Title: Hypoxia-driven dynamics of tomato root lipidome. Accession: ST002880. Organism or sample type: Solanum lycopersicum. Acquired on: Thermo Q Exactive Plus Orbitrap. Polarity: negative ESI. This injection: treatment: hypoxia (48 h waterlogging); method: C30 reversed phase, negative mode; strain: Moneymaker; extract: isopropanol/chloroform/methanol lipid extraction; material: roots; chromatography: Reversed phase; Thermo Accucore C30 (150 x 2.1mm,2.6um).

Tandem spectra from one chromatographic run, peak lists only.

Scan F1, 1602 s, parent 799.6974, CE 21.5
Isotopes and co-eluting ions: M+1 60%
mz,intensity
78.9766,2
129.9611,2
143.8606,2
168.1818,2
183.9411,3
197.0692,2
436.2979,3
442.3591,2
755.7089,4
799.6976,100

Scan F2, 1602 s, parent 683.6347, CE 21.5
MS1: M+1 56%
mz,intensity
75.9568,1
75.9614,6
379.4065,1
639.6458,6
683.6345,100

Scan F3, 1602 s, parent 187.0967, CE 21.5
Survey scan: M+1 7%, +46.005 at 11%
mz,intensity
125.0958,43
130.8555,3
142.8970,10
143.8977,12
158.8917,22
159.8929,24
172.0213,3
187.0967,100

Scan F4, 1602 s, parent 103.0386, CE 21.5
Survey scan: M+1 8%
mz,intensity
57.0331,100
59.0485,27
70.8949,38
103.0384,27

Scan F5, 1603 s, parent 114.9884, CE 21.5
mz,intensity
68.9942,100
74.8738,7
97.9299,16
99.9243,79
114.9884,8

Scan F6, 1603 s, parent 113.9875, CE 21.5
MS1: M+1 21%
mz,intensity
68.9942,100
69.9976,80
113.9876,16

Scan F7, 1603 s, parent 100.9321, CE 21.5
mz,intensity
57.0330,2
58.9148,1
100.9321,100

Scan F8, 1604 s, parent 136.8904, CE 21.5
mz,intensity
52.9787,1
87.0496,1
93.0329,6
93.0442,3
136.8904,100

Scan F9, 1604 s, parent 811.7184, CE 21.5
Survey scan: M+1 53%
mz,intensity
87.8612,2
214.8762,2
217.2068,2
317.9150,2
767.7330,2
811.7153,100

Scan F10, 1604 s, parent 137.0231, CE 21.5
mz,intensity
72.9353,19
93.0330,94
93.0440,29
137.0231,100

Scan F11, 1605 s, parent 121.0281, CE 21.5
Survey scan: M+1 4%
mz,intensity
52.3231,2
65.7448,2
70.1523,21
70.2849,2
97.2684,2
99.7572,2
121.0281,100

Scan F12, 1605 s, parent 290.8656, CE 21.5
mz,intensity
112.9845,4
164.8876,9
258.8755,100
290.8672,6

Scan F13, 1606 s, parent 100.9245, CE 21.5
mz,intensity
93.0987,4
100.9245,100

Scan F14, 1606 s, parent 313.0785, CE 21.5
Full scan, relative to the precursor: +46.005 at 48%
mz,intensity
75.0071,8
91.0205,100
297.0472,5

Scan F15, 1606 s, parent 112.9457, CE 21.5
mz,intensity
68.9942,100

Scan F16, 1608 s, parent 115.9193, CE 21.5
mz,intensity
99.9243,12
115.9193,100

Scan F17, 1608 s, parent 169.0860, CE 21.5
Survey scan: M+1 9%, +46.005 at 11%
mz,intensity
71.0486,6
125.0591,7
125.0958,100
134.8639,6
141.8802,5
169.0856,34

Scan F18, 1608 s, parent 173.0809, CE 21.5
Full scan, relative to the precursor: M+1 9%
mz,intensity
61.9869,8
99.9243,8
111.0801,65
112.9839,8
116.9273,8
128.8790,7
129.0903,5
129.8780,20
145.0861,8
173.0810,100

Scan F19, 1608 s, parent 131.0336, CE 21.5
mz,intensity
87.0436,86
93.0782,25
99.9241,35
113.9246,100
131.0335,74

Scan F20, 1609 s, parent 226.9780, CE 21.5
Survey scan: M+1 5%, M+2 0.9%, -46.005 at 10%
mz,intensity
68.9942,8
112.9842,100

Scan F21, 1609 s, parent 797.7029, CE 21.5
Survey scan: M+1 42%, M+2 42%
mz,intensity
143.9817,2
268.9308,2
589.3055,2
663.1970,2
723.4335,2
756.5425,2
797.7028,100

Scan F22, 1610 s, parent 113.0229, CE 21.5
mz,intensity
68.9942,100

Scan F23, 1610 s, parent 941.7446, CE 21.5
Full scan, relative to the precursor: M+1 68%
mz,intensity
254.2433,69
290.9471,72
412.3836,100
544.5607,73
706.0008,82
785.7057,86

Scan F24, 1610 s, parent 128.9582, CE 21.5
mz,intensity
61.9180,44
80.9681,36
85.0280,100
111.1300,37

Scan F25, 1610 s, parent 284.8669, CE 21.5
mz,intensity
112.9838,13
158.8895,10
226.8466,5
249.2847,5
252.8769,100

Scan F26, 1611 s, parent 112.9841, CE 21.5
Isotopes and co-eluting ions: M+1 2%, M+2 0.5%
mz,intensity
68.9942,100
112.9842,10

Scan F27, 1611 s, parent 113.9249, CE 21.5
mz,intensity
59.0487,5
68.9942,100
69.9975,95
97.9300,4
113.9249,28

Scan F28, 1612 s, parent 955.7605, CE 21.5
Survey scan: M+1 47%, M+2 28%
mz,intensity
71.1990,100
71.2029,77
125.7325,36
145.3767,41
197.6841,40
206.3387,41
358.0450,39

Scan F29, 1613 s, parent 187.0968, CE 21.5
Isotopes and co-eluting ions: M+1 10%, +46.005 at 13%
mz,intensity
99.9244,4
125.0957,47
142.8968,6
143.8977,10
158.8911,13
159.8932,14
187.0967,100

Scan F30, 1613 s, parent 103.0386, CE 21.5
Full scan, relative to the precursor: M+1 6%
mz,intensity
57.0330,100
59.0487,21
71.0526,39
78.9805,7
103.0386,21

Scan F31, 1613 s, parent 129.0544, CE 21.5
mz,intensity
71.0518,100
85.0279,40
99.9245,19
129.0553,25

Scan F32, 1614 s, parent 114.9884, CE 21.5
mz,intensity
52.9824,6
68.9942,100
97.9299,14
99.9243,59
114.9884,11

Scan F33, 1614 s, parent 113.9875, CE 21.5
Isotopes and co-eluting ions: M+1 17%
mz,intensity
59.0486,6
68.9942,100
69.9975,91
113.9875,21

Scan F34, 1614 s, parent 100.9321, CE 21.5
mz,intensity
99.9243,29
100.9244,39
100.9320,100
100.9445,28

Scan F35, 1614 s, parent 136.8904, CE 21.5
mz,intensity
93.0331,12
93.0443,6
98.0979,2
136.8905,100

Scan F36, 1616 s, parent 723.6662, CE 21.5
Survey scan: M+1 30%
mz,intensity
70.0188,2
679.6736,6
723.6658,100

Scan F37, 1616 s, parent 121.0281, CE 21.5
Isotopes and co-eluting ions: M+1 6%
mz,intensity
59.2747,2
70.1531,16
94.0284,3
97.2655,2
121.0281,100

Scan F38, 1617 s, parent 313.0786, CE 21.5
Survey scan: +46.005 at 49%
mz,intensity
75.0071,19
91.0206,100
97.0385,5
221.0183,7
280.8674,7
297.0471,8

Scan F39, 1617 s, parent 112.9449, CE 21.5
mz,intensity
68.9942,100

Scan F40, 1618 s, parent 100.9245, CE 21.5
mz,intensity
65.0982,4
100.9245,100

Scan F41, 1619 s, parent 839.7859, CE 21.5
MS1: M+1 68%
mz,intensity
70.8908,5
332.4129,1
629.6533,1
795.7900,2
839.7849,100

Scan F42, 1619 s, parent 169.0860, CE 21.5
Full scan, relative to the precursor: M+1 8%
mz,intensity
71.0486,9
125.0958,100
169.0862,45

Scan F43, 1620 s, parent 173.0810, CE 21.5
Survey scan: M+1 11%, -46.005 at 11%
mz,intensity
69.9917,48
69.9960,23
111.0800,72
129.8780,14
166.0311,7
168.1097,6
173.0810,100

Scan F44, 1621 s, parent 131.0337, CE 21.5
mz,intensity
56.0269,29
70.9289,100
70.9332,74
85.0640,58
87.0434,88
103.8921,32
113.9248,70
131.0337,46

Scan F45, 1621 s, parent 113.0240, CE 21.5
mz,intensity
68.9942,100

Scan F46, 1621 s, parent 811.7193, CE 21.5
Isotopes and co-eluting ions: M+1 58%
mz,intensity
112.9843,18
132.8584,3
217.7992,3
699.8350,3
722.0870,3
752.8032,3
811.7175,100

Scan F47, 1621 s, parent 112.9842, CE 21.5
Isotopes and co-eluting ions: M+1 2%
mz,intensity
68.9942,100
112.9841,10

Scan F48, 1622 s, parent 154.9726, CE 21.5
mz,intensity
58.9899,11
60.9856,22
68.9942,13
112.9842,100

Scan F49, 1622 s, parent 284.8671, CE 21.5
mz,intensity
70.9145,26
112.9842,10
158.8896,6
246.0639,5
252.8768,100

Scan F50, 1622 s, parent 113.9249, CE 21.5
mz,intensity
68.9942,100
69.9976,86
70.8945,19
97.9299,4
113.9249,32

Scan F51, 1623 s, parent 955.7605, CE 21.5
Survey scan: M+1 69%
mz,intensity
135.1736,33
353.3432,100
530.6371,39
640.2103,39

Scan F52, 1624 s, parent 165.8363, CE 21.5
mz,intensity
149.0083,10
150.0080,10
165.8363,100

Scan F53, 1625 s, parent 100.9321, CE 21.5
mz,intensity
70.9125,12
100.9321,100

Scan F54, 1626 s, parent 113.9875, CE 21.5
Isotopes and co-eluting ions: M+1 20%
mz,intensity
57.0330,5
59.0486,5
68.9942,100
69.9976,84
113.9878,17

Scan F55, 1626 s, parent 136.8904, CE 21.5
mz,intensity
93.0329,9
93.0443,5
95.9501,2
136.8904,100

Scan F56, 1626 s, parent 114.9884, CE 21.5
mz,intensity
57.0057,7
68.9942,100
97.9295,16
99.9242,84
114.9887,13

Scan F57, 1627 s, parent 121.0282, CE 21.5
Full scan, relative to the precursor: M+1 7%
mz,intensity
55.1701,2
75.3324,2
78.7434,2
83.0439,2
83.5815,2
91.1333,2
93.6540,3
94.0283,3
97.2668,11
121.0281,100

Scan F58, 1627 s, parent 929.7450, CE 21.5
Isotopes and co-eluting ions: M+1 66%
mz,intensity
70.1509,100
70.1552,30
85.8960,13
121.7756,12
127.4386,12
140.6306,18
176.2315,16
183.5029,13
189.9843,14
263.7578,15

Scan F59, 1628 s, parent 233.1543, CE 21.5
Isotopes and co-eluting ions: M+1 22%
mz,intensity
70.9302,3
70.9343,6
83.0486,2
112.9841,2
138.9991,2
188.9423,5
189.9403,2
200.9391,3
201.9398,4
233.1543,100

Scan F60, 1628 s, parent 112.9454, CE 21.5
mz,intensity
68.9942,100
